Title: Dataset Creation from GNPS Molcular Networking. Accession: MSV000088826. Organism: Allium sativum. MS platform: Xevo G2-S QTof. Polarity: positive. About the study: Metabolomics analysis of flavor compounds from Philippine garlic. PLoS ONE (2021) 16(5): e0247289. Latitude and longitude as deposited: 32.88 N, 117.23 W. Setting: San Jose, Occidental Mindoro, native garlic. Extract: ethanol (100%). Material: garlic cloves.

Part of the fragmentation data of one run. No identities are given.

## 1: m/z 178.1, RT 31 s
strong (>30%): 73.0 74.0 75.0 88.0 96.0 99.0 137.0
medium (5-30%): 54.9 68.0 70.0 89.0 90.0 91.0 92.0 97.0 120.0 140.0 149.0 178.1
weak (<5%): 57.0 93.0 123.0

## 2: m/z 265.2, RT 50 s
strong (>30%): 84.0 119.0
medium (5-30%): 73.0 130.0 151.9
weak (<5%): 120.0 136.0

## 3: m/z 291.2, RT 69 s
strong (>30%): 73.0 84.0 145.0
medium (5-30%): 130.0 146.0
weak (<5%): 162.1

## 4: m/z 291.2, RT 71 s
strong (>30%): 73.0 84.0 145.0
medium (5-30%): 130.0 146.0
weak (<5%): 162.1

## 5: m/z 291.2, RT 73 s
strong (>30%): 73.0 84.0 145.0
medium (5-30%): 130.0 146.0 162.1

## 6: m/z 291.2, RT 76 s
strong (>30%): 73.0 84.0 145.0
medium (5-30%): 130.1 146.0 162.1
weak (<5%): 147.0

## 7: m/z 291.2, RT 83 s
strong (>30%): 84.0 145.0
medium (5-30%): 73.0 99.0 116.1 130.0 146.0 162.1

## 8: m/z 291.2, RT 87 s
strong (>30%): 84.0 145.0
medium (5-30%): 73.0 99.0 116.1 130.0 146.0 162.1

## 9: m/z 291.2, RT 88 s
strong (>30%): 84.0 145.0
medium (5-30%): 73.0 99.0 116.1 130.0 146.0 162.1

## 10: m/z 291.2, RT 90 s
strong (>30%): 84.0 120.1 145.0
medium (5-30%): 73.0 99.0 116.1 130.0 146.0 162.1 166.1 186.1

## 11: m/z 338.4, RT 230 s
strong (>30%): 69.1 81.1 83.1 93.1 95.1 97.1 109.1 111.1 114.1 121.1 135.1 149.1 303.3 321.3 338.3
medium (5-30%): 79.1 100.1 107.1 123.1 125.1 128.1 163.2

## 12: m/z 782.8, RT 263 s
strong (>30%): 184.1 782.6

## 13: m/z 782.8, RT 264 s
strong (>30%): 184.1 782.6

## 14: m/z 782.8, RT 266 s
strong (>30%): 184.1 782.6

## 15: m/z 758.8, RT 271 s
strong (>30%): 184.1 758.6

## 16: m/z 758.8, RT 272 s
strong (>30%): 184.1 758.6

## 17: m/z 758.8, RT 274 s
strong (>30%): 184.1 758.6

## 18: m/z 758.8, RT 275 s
strong (>30%): 184.1 758.6

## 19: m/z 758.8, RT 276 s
strong (>30%): 184.1 758.6

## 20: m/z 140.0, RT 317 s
strong (>30%): 99.0 101.0
medium (5-30%): 57.9 59.9

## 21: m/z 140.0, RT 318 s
strong (>30%): 99.0 101.0
medium (5-30%): 57.9 59.9

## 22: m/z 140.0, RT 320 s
strong (>30%): 99.0 101.0
medium (5-30%): 57.9 59.9
